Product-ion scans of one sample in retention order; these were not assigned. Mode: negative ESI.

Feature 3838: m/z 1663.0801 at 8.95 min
m/z|Abundance
115.7967|9
135.3716|8
152.9957|20
223.0018|11
241.0113|52
255.2331|100
259.2446|11
303.2327|59
391.2255|19
553.2802|14
713.3990|13
857.5169|95

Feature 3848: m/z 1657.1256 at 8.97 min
m/z|Abundance
168.0428|7
224.0697|7
259.2432|6
279.2331|85
280.2369|19
302.2375|8
303.2328|100
304.2364|25
504.3140|7
712.6526|4
790.5436|20
791.5438|17

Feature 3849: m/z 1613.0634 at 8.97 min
m/z|Abundance
125.8860|4
152.9950|36
223.0002|7
241.0119|31
255.2328|100
256.2375|7
303.2338|26
327.2351|4
391.2245|18
409.2355|6
410.2329|4
553.2811|8
602.9615|4
705.4858|5
857.5209|37
876.1489|4

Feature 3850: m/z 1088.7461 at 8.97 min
m/z|Abundance
101.0706|42
143.1176|82
144.1024|44
155.0817|81
186.1237|66
197.1291|100
256.2022|46
418.9612|43
508.3533|56
578.7955|32
664.4326|40
691.2394|36
705.4159|51
893.6149|44
1031.8696|39
1033.6111|39

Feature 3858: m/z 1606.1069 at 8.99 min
m/z|Abundance
253.2174|23
259.2438|3
279.2330|100
303.2329|44
504.3064|4
740.5201|13
790.5389|12

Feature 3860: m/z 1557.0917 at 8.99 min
m/z|Abundance
168.0423|4
253.2170|42
254.2209|8
279.2329|100
280.2365|21
302.1854|5
478.2927|4
740.5270|13
741.5331|10

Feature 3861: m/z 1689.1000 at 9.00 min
m/z|Abundance
121.7556|9
152.9948|28
223.0008|10
241.0121|64
255.2328|13
281.2486|100
302.1802|20
303.2337|56
348.0468|9
417.2391|9
582.2966|9
883.5343|94
1364.5499|11

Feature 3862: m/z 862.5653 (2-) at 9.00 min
m/z|Abundance
149.3654|55
199.1850|64
209.9446|58
235.9082|62
250.5395|63
302.2345|100
388.5669|67
392.4066|71
414.2511|68
501.0137|66
703.5201|65
787.8839|81

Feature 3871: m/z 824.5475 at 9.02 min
m/z|Abundance
60.9949|30
202.8579|13
253.2184|34
255.2325|82
270.1704|14
301.2166|100
302.1878|25
303.2330|49
328.8925|15

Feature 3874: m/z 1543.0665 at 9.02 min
m/z|Abundance
140.0110|12
142.2425|4
196.0378|9
201.7647|5
253.2167|47
254.2204|11
259.2423|6
279.2329|24
280.2358|7
283.2431|5
303.2329|100
304.2379|28
327.2328|13
393.1212|5
711.5243|7

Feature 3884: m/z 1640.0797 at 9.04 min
m/z|Abundance
115.3307|6
152.9950|31
180.4729|7
206.5392|7
219.2969|7
223.0009|18
241.0107|71
241.0308|7
250.8365|8
251.4108|8
255.2339|12
281.2489|100
282.2534|19
303.2323|52
304.2353|8
417.2426|16
597.3094|8
708.8021|8
712.9049|10
883.5360|64
884.5344|49

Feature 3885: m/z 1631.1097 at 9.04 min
m/z|Abundance
122.8433|7
168.0419|10
177.5256|7
224.0695|10
235.0275|7
253.2166|9
255.2325|55
259.2432|11
279.2320|70
290.8467|8
301.2176|49
303.2324|100
304.2375|29
390.0777|8
445.2497|7
481.3102|9
568.2904|9
710.7950|10
762.2953|9
764.5229|13
765.5326|10
790.5369|16
791.5488|16

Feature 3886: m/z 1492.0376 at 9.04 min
m/z|Abundance
140.0110|4
168.9279|3
196.0370|4
253.2172|74
259.2427|5
270.9126|3
303.2329|100
450.2646|6
710.7194|5
736.4899|9
956.0800|4
1215.3472|4
1342.6304|4

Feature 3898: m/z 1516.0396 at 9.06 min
m/z|Abundance
120.3156|3
140.0107|6
196.0364|6
253.2177|64
255.2341|8
259.2432|6
302.2383|8
303.2329|100
325.2209|4
450.2628|7
736.4886|12

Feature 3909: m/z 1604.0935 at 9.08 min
m/z|Abundance
133.2541|7
203.9509|9
224.0693|12
255.2326|100
257.2303|13
301.2170|86
303.2335|8
480.3094|9
764.5179|38
767.8072|7

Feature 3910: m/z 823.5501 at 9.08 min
m/z|Abundance
60.9933|12
89.9675|6
152.9949|12
281.2487|100
286.9804|8
301.2148|9
302.2379|15
331.2645|71
423.9754|9

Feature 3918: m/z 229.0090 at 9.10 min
m/z|Abundance
229.0090|100

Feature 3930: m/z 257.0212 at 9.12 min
m/z|Abundance
60.9946|11
92.9951|9
117.1417|6
158.1258|6
213.0142|100
216.9900|24
228.9902|11
236.9967|13

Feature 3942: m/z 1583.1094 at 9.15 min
m/z|Abundance
168.0422|3
253.2171|16
254.2224|3
279.2328|100
280.2364|23
740.5195|5
741.5247|6
766.5378|4
767.5518|4

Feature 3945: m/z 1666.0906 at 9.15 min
m/z|Abundance
152.9955|44
205.5032|25
241.0126|70
255.2325|33
279.2309|41
281.2487|100
417.2406|30
689.8132|26
860.5458|27
883.5391|31
884.5350|43

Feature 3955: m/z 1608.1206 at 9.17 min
m/z|Abundance
279.2330|100
766.5402|13

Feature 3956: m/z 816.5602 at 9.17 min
m/z|Abundance
61.0037|15
78.9579|20
91.0490|7
97.1118|6
153.8262|6
168.0423|15
176.0447|6
224.0716|8
259.2435|11
270.9441|6
275.7842|6
279.2331|69
302.1877|17
303.2329|99
305.2487|100
419.3201|8
636.5161|7
665.3578|7
711.9986|12
745.5422|7

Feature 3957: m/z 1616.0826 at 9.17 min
m/z|Abundance
113.0429|6
114.9062|7
152.9951|30
158.2371|6
223.0017|18
241.0116|56
255.2330|100
256.2369|21
259.0216|7
279.2336|91
280.2364|15
297.0388|7
316.8240|6
337.5400|7
391.2265|13
553.2767|11
833.5209|63
834.5213|51

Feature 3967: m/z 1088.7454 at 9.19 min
m/z|Abundance
101.0699|34
143.1183|61
155.0822|86
157.1344|47
186.1238|52
197.1296|100
241.1555|38
307.8223|34
516.3640|37
1009.6968|47
1088.7422|61

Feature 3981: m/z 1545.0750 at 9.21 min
m/z|Abundance
140.0111|9
196.0376|6
253.2202|3
259.2432|7
279.2329|92
280.2368|18
303.2329|100
304.2363|27
476.2794|5
762.5067|8
763.5078|7

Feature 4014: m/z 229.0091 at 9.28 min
m/z|Abundance
229.0090|100

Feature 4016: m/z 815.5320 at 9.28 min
m/z|Abundance
59.0128|8
60.9968|16
75.0077|26
85.0283|13
113.0234|11
147.9232|7
185.0921|7
255.2330|100
321.9523|9
338.1520|7
571.4691|7
815.5375|14

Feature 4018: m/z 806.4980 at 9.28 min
m/z|Abundance
60.9938|12
63.9732|6
78.9579|24
93.0277|7
97.8893|7
152.9951|36
172.1421|6
255.2328|100
325.2017|7
391.2256|14

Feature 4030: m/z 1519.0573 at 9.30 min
m/z|Abundance
140.0101|16
142.5344|13
153.5801|14
193.3453|14
253.2177|27
255.2334|81
257.2303|15
279.2339|80
280.2354|17
281.2496|42
301.2177|100
303.2334|48
366.1709|14
711.0848|19
735.7038|16
762.4869|17
765.1439|15
1130.0333|15

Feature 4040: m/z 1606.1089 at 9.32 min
m/z|Abundance
120.8332|8
141.2189|8
255.2329|100
277.2177|92
279.2317|21
281.2477|10
283.2426|13
318.0000|8
327.2313|39
426.4279|8
480.3072|10
711.1817|12
740.5218|19
790.5457|12
899.3672|10

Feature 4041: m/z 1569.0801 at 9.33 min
m/z|Abundance
129.3078|11
140.0112|13
157.5302|10
196.0378|13
236.1290|10
255.2323|29
257.2268|22
279.2336|52
281.2486|100
282.2521|28
291.7881|12
301.2174|77
303.2322|53
337.8256|11
373.8799|10
471.4306|11
762.5078|16
763.5179|15

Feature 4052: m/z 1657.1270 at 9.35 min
m/z|Abundance
131.8787|3
168.0423|7
224.0683|8
229.1945|5
255.2328|100
256.2372|20
283.2429|32
284.2468|7
327.2326|73
328.2380|17
480.3109|12
481.3150|4
483.2030|3
599.3837|3
737.9546|3
790.5395|25
791.5462|22

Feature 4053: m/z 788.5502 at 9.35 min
m/z|Abundance
60.9962|9
60.9994|9
78.9578|8
241.2174|38
253.2165|11
270.7072|8
279.2330|100
303.2338|18
305.2478|17
372.2046|9
740.2001|8

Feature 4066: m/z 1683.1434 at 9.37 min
m/z|Abundance
122.4129|4
125.9294|3
152.9954|5
167.7420|3
168.0423|11
208.6978|4
224.0692|12
229.1954|9
255.2328|71
256.2383|12
281.2485|73
282.2525|14
282.2843|4
283.2428|44
284.2485|10
327.2330|100
328.2362|29
332.8284|4
480.3087|8
506.3180|5
507.3226|5
713.2383|5
790.5402|16
791.5427|12
816.5591|11
817.5583|13

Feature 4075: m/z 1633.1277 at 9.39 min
m/z|Abundance
115.1882|8
132.8015|8
168.0427|18
200.9545|9
255.2331|97
256.2364|14
277.2170|100
278.2215|23
279.2333|53
280.2346|9
281.2499|67
282.2520|11
283.2441|25
286.6420|8
302.1857|28
303.2339|18
305.2480|12
327.2336|62
328.2368|17
386.9582|9
506.3345|13
598.5190|8
712.7475|11
766.5409|21
767.5460|22
790.5434|17
929.8786|9
985.4473|9

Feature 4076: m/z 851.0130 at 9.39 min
m/z|Abundance
59.0124|11
60.9970|25
71.0478|10
78.9577|13
131.0423|11
168.0426|19
255.2335|100
283.2444|25
327.2317|51
467.9987|11
480.2924|11
567.7419|12
597.9497|12

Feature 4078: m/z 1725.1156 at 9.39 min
m/z|Abundance
120.1665|32
126.3129|26
130.7656|27
255.2332|100
283.2447|34
306.1469|30
327.2318|56
548.4512|30
713.3109|60

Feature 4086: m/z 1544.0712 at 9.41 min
m/z|Abundance
279.2330|100
738.5073|7

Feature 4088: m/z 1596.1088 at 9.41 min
m/z|Abundance
168.0429|10
224.0692|8
241.2171|7
255.2330|100
279.2341|22
280.2368|8
283.2437|25
303.2331|11
305.2483|8
306.2483|4
327.2332|59
328.2363|4
480.3077|14
790.5367|15
792.5515|3
1442.8176|3

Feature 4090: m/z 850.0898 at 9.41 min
m/z|Abundance
60.9929|38
60.9961|16
87.8885|16
147.1410|18
194.0976|19
215.2251|17
218.1739|22
221.9453|18
255.2330|100
283.2461|33
327.2330|54
429.1866|18
569.7656|19
623.3987|17
703.1188|18

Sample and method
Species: Mus musculus
Mass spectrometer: Thermo Q Exactive HF-X Orbitrap
This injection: extract: water/methanol/MTBE liquid-liquid partition; material: liver; method: reversed phase C18 lipidomics, positive/negative switching; strain: C57BL/6J; genotype: p53 K316P mutant; experimental factor(s): p53 K316P m/m
Title: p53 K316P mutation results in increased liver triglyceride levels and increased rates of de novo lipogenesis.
